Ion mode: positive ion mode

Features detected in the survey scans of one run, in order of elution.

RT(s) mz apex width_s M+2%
1014 577.546 2.6e1 4 -
1014 359.241 1.7e1 5 -
1014 149.932 1.2e1 14 -
1014 438.401 1.1e1 7 -
1014 273.172 3.5e1 7 -
1014 595.597 3.0e1 9 -
1014 614.542 3.0e1 5 -
1014 560.521 2.0e1 4 -
1014 637.643 2.0e1 6 -
1015 636.629 3.7e1 9 -
1015 676.657 2.9e1 3 -
1015 574.526 2.9e1 3 -
1015 554.564 2.8e1 6 -
1015 591.559 2.7e1 4 -
1015 619.568 2.5e1 6 -
1015 567.563 2.5e1 7 -
1015 593.456 2.0e1 6 -
1015 661.632 1.6e1 5 -
1015 640.564 1.5e1 4 -
1015 105.957 1.0e1 6 -
1015 596.613 3.1e1 4 -
1015 605.565 2.9e1 9 -
1015 554.549 2.7e1 4 -
1015 539.521 2.3e1 8 -
1015 537.517 1.8e1 5 -
1015 657.584 1.4e1 5 -
1015 728.696 1.2e1 9 -
1015 279.153 1.0e1 5 -
1016 526.526 3.0e1 6 -
1016 217.107 2.6e1 5 -
1016 617.583 2.3e1 5 -
1016 688.661 2.2e1 8 -
1016 535.502 2.0e1 3 -
1016 158.967 1.0e1 4 -
1016 782.723 8.8e0 4 -
1016 594.583 4.1e1 3 -
1016 538.519 3.8e1 4 -
1016 182.194 3.1e1 5 -
1016 579.557 2.7e1 6 -
1016 563.536 2.3e1 5 -
1016 611.634 1.8e1 4 -
1016 673.620 1.4e1 7 -
1017 604.576 4.1e1 15 -
1017 576.535 2.5e1 4 -
1017 586.519 1.8e1 7 -
1017 171.152 7.2e0 5 -
1017 631.577 3.1e1 5 -
1017 601.523 2.2e1 4 -
1017 103.960 2.1e1 3 -
1017 575.411 1.2e1 4 -
1017 498.497 1.1e1 7 -
1018 124.087 1.5e1 9 -
1018 634.613 3.1e1 4 -
1018 540.532 2.2e1 3 -
1019 393.305 3.2e1 7 -
1019 568.570 2.8e1 5 -
1019 560.520 2.4e1 5 -
1019 146.982 3.9e1 18 -
1019 193.160 3.4e1 4 -
1019 341.825 2.9e1 4 -
1019 599.516 2.1e1 9 -
1019 390.298 1.1e1 3 -
1020 175.150 2.9e1 2 -
1020 374.306 2.6e1 4 -
1020 625.534 1.9e1 4 -
1020 545.482 1.3e1 6 -
1020 597.488 7.1e0 5 -
1020 173.135 1.3e1 4 -
1021 649.639 2.6e1 4 -
1021 392.296 1.8e1 4 -
1021 556.581 1.3e1 3 -
1022 583.593 2.0e1 3 -
1022 574.525 2.0e1 5 -
1022 571.490 2.0e1 6 -
1023 648.632 4.3e1 9 -
1023 636.637 4.2e1 4 -
1023 564.548 3.8e1 15 -
1023 595.591 3.3e1 4 -
1023 656.598 2.3e1 5 -
1023 301.160 1.9e1 3 -
1023 112.090 1.8e1 5 -
1023 639.666 1.8e1 5 -
1023 568.567 3.6e1 4 -
1023 103.959 2.5e1 5 -
1023 535.495 2.2e1 9 -
1023 544.481 1.4e1 8 -
1024 629.563 2.8e1 5 -
1024 487.361 2.5e1 3 -
1024 571.473 1.9e1 5 -
1024 414.266 1.5e1 4 -
1024 609.610 4.2e1 5 -
1024 617.574 3.3e1 9 -
1024 591.548 3.2e1 4 -
1024 217.106 2.8e1 4 -
1024 700.646 2.2e1 6 -
1024 496.481 2.0e1 3 -
1024 525.512 2.0e1 5 -
1024 442.300 1.4e1 3 -
1024 504.446 1.1e1 4 -
1025 644.594 3.3e1 8 -
1025 654.629 2.5e1 6 -
1025 659.618 2.3e1 6 -
1025 700.636 2.1e1 8 -
1025 129.989 2.0e1 7 -
1025 508.467 1.6e1 8 -
1025 124.083 1.5e1 5 -
1025 415.300 8.9e0 6 -
1025 368.390 3.7e1 4 -
1025 630.594 3.5e1 4 -
1025 561.517 2.2e1 3 -
1025 480.473 9.6e0 4 -
1026 662.648 4.3e1 4 -
1026 603.550 4.1e1 3 -
1026 588.559 2.8e1 5 -
1026 682.615 2.5e1 5 -
1026 498.497 1.8e1 8 -
1026 359.239 1.4e1 3 -
1026 589.527 3.2e1 2 -
1026 443.340 3.1e1 4 -
1026 265.966 2.8e1 5 -
1026 217.103 2.7e1 5 -
1026 684.631 1.7e1 4 -
1027 617.584 2.6e1 5 -
1027 103.955 2.1e1 7 -
1027 680.708 2.0e1 4 -
1027 626.653 2.0e1 4 -
1027 679.685 1.8e1 3 -
1027 112.088 1.7e1 9 -
1027 521.500 1.5e1 3 -
1027 519.457 1.5e1 8 -
1027 665.442 1.2e1 5 -
1028 599.534 2.7e1 5 -
1028 520.493 2.7e1 7 -
1028 610.619 3.7e1 4 -
1028 551.523 2.6e1 8 -
1028 226.950 2.1e1 8 -
1028 569.588 1.9e1 7 -
1028 701.408 1.0e1 4 -
1028 185.110 6.1e0 3 -
1029 534.497 3.3e1 3 -
1029 583.594 2.7e1 4 -
1029 355.275 2.6e1 5 -
1029 523.490 2.6e1 7 -
1029 680.470 2.5e1 5 -
1029 393.300 1.9e1 12 -
1029 719.598 7.3e0 4 -
1029 550.528 4.3e1 9 -
1029 593.569 4.2e1 17 -
1029 743.490 3.2e1 4 -
1029 575.527 2.7e1 14 -
1029 643.590 2.7e1 4 -
1029 105.954 1.5e1 7 -
1029 498.481 1.5e1 3 -
1030 638.648 3.9e1 5 -
1030 647.619 3.2e1 8 -
1030 600.534 3.2e1 7 -
1030 522.495 3.1e1 7 -
1030 535.485 2.6e1 5 -
1030 482.404 2.4e1 6 -
1030 304.972 1.2e1 5 -
1030 550.535 4.1e1 5 -
1030 677.640 2.3e1 5 -
1030 657.598 2.2e1 8 -
1030 507.464 2.0e1 5 -
1030 573.508 2.0e1 5 -
1030 687.434 1.9e1 7 -
1030 555.556 1.6e1 5 -
1031 158.966 2.1e1 3 -
1031 259.155 1.4e1 3 -
1031 489.413 1.2e1 7 -
1031 662.654 4.3e1 5 -
1031 146.986 3.9e1 4 -
1031 621.609 3.5e1 5 -
1031 576.535 3.2e1 6 -
1031 540.547 3.1e1 10 -
1031 656.597 2.8e1 3 -
1031 700.652 2.4e1 4 -
1031 496.477 2.2e1 4 -
1031 147.932 1.8e1 9 -
1031 136.026 1.2e1 8 -
1032 182.193 4.1e1 15 -
1032 562.525 3.7e1 4 -
1032 487.362 3.6e1 7 -
1032 642.588 2.7e1 4 -
1032 359.236 1.6e1 4 -
1032 467.416 1.2e1 6 -
1032 466.442 1.1e1 6 -
1032 149.023 6.1e0 3 -
1032 644.606 4.1e1 12 -
1032 149.929 1.4e1 8 -
1032 729.639 1.3e1 5 -
1032 365.893 1.2e1 5 -
1033 627.573 3.0e1 4 -
1033 265.964 3.0e1 5 -
1033 226.954 2.7e1 4 -
1033 700.219 2.2e1 5 -
1033 229.144 1.3e1 3 -
1034 567.558 3.5e1 5 -
1034 698.210 3.4e1 7 -
1034 684.210 3.1e1 8 -
1034 542.543 2.3e1 4 -
1034 663.651 2.2e1 5 -
1034 699.222 2.1e1 5 -
1034 105.957 1.0e1 3 -
1034 754.709 8.1e0 4 -
1034 660.643 3.8e1 6 -
1034 619.583 3.7e1 4 -
1034 525.511 3.0e1 8 -
1034 682.658 2.9e1 4 -
1034 509.489 2.1e1 4 -
1034 406.335 2.0e1 8 -
1034 394.347 1.4e1 4 -
1034 756.701 1.1e1 4 -
1035 672.626 3.4e1 6 -
1035 693.669 3.1e1 4 -
1035 400.315 1.3e1 5 -
1035 315.180 9.6e0 4 -
1035 339.350 3.9e1 6 -
1035 645.609 2.9e1 3 -
1035 364.340 8.6e0 7 -
1036 563.538 3.1e1 3 -
1036 103.958 3.0e1 5 -
1036 493.430 1.4e1 6 -
1036 715.201 9.3e0 3 -
1036 648.641 4.2e1 4 -
1036 413.270 3.7e1 11 -
1036 574.528 3.6e1 9 -
1036 603.553 3.2e1 9 -
1036 602.549 3.2e1 5 -
1036 688.656 3.0e1 6 -
1036 545.473 2.1e1 7 -
1036 517.447 1.5e1 5 -
1036 124.082 1.2e1 6 -
1036 234.960 1.0e1 6 -
1037 605.569 4.4e1 5 -
1037 577.544 4.4e1 13 -
1037 538.526 4.4e1 5 -
1037 508.479 2.5e1 4 -
1037 365.894 1.0e1 3 -
1037 487.370 4.1e1 11 -
1037 551.530 3.5e1 5 -
1037 570.471 2.9e1 6 -
1037 546.494 2.7e1 5 -
1037 700.642 2.3e1 5 -
1037 484.486 2.1e1 6 -
1037 533.489 2.0e1 4 -
1037 136.023 1.4e1 9 -
1037 729.660 1.3e1 5 -
1037 479.426 8.1e0 4 -
1038 662.649 4.2e1 5 -
1038 615.554 4.2e1 8 -
1038 146.980 3.4e1 11 -
1038 674.655 3.3e1 7 -
1038 704.673 3.2e1 6 -
1038 391.290 2.5e1 5 -
1038 645.594 2.4e1 5 -
1038 547.496 2.3e1 3 -
1038 671.611 1.9e1 6 -
1038 466.421 1.6e1 5 -
1038 444.341 1.2e1 4 -
1038 534.495 2.6e1 5 -
1038 102.091 2.4e1 4 -
1038 158.969 2.3e1 4 -
1038 708.502 1.2e1 4 -
1039 627.557 3.0e1 10 -
1039 643.582 2.6e1 7 -
1039 657.594 2.5e1 3 -
1039 537.513 2.4e1 8 -
1039 157.087 9.4e0 5 -
1039 591.554 4.0e1 10 -
1039 633.605 3.9e1 7 -
1039 694.631 2.6e1 4 -
1039 265.968 2.5e1 2 -
1039 103.955 1.8e1 5 -
1039 112.087 1.3e1 3 -
1039 147.929 1.0e1 8 -
1040 508.488 2.3e1 7 -
1040 539.533 2.3e1 4 -
1040 586.523 1.6e1 3 -
1040 259.154 9.1e0 5 -
1040 619.586 4.1e1 7 -
1040 589.540 2.1e1 4 -
1040 521.466 2.0e1 3 -
1041 658.619 3.7e1 4 -
1041 524.513 3.4e1 12 -
1041 217.102 2.7e1 6 -
1041 647.610 2.7e1 6 -
1041 534.502 2.6e1 6 -
1041 525.520 2.3e1 5 -
1041 111.019 1.1e1 4 -
1041 517.434 1.1e1 3 -
1041 105.952 1.0e1 5 -
1041 692.674 3.3e1 3 -
1041 510.489 2.2e1 3 -
1041 229.143 1.4e1 6 -
1041 468.447 1.3e1 4 -
1041 511.501 1.2e1 4 -
1041 251.182 9.1e0 4 -
1042 579.557 3.4e1 4 -
1042 553.545 3.1e1 5 -
1042 542.560 1.9e1 6 -
1042 147.934 1.5e1 20 -
1042 585.618 1.0e1 4 -
1042 573.502 2.1e1 7 -
1042 544.482 1.6e1 6 -
1042 528.558 1.5e1 4 -
1042 695.747 1.2e1 4 -
1043 686.656 2.4e1 3 -
1043 103.959 2.3e1 3 -
1043 748.713 1.7e1 9 -
1043 391.287 1.6e1 5 -
1043 408.369 1.1e1 4 -
1043 574.524 3.2e1 18 -
1043 512.513 2.5e1 6 -
1043 173.081 1.2e1 5 -
1044 552.544 3.8e1 4 -
1044 603.550 3.4e1 7 -
1044 535.489 2.6e1 4 -
1044 545.471 2.1e1 6 -
1044 558.504 1.7e1 6 -
1044 465.406 7.1e0 5 -
1044 149.020 6.4e0 5 -
1044 775.696 5.2e0 3 -
1044 609.609 3.6e1 4 -
1045 550.533 4.2e1 6 -
1045 650.640 4.1e1 3 -
1045 575.520 3.3e1 6 -
1045 641.585 2.3e1 6 -
1045 129.987 2.1e1 6 -
1045 506.465 1.8e1 4 -
1045 644.605 4.1e1 9 -
1045 672.639 3.3e1 8 -
1045 217.104 2.6e1 6 -
1045 695.618 1.9e1 7 -
1045 421.344 9.1e0 4 -
1046 616.577 4.0e1 4 -
1046 631.591 3.5e1 11 -
1046 576.530 3.4e1 4 -
1046 517.455 1.7e1 5 -
1046 482.478 1.1e1 5 -
1046 621.606 4.1e1 9 -
1046 579.564 3.3e1 5 -
1046 551.537 3.1e1 10 -
1046 112.087 1.7e1 3 -
1046 709.695 1.6e1 7 -
1047 674.646 3.7e1 11 -
1047 649.636 2.6e1 5 -
1047 530.460 1.4e1 7 -
1047 468.461 8.1e0 5 -
1047 362.937 8.1e0 4 -
1047 678.664 4.4e1 3 -
1047 588.538 3.8e1 10 -
1047 443.334 2.6e1 12 -
1047 501.414 8.3e0 2 -
1048 672.627 3.7e1 4 -
1048 567.559 3.0e1 6 -
1048 573.510 2.4e1 11 -
1048 590.556 4.4e1 6 -
1048 215.125 2.3e1 22 -
1048 129.992 2.2e1 5 -
1048 728.673 2.0e1 5 -
1048 687.645 1.6e1 5 -
1048 521.478 1.2e1 4 -
1048 741.649 1.0e1 2 -
1048 769.680 8.1e0 5 -
1049 589.540 4.4e1 10 -
1049 704.687 2.6e1 4 -
1049 600.540 2.4e1 5 -
1049 149.928 1.3e1 5 -
1049 692.674 3.9e1 5 -
1049 638.645 3.9e1 7 -
1049 696.653 2.2e1 4 -
1050 614.546 3.7e1 7 -
1050 647.615 3.0e1 6 -
1050 556.575 2.1e1 10 -
1050 157.087 1.0e1 3 -
1050 630.588 4.3e1 7 -
1050 656.609 3.1e1 7 -
1050 686.654 2.4e1 5 -
1050 542.543 1.6e1 6 -
1050 511.490 1.4e1 4 -
1051 540.536 4.3e1 13 -
1051 546.492 2.7e1 4 -
1051 571.489 2.1e1 4 -
1051 621.412 1.0e1 5 -
1051 635.619 4.4e1 4 -
1051 688.655 2.9e1 2 -
1051 577.537 2.9e1 4 -
1051 217.109 2.4e1 7 -
1051 532.492 1.7e1 4 -
1051 663.473 1.6e1 4 -
1051 667.562 1.1e1 4 -
1051 768.721 1.0e1 5 -
1052 565.534 3.3e1 4 -
1052 716.671 2.2e1 4 -
1052 550.524 4.3e1 4 -
1052 522.497 3.0e1 9 -
1053 562.535 3.6e1 6 -
1053 718.689 2.9e1 4 -
1053 597.504 2.3e1 8 -
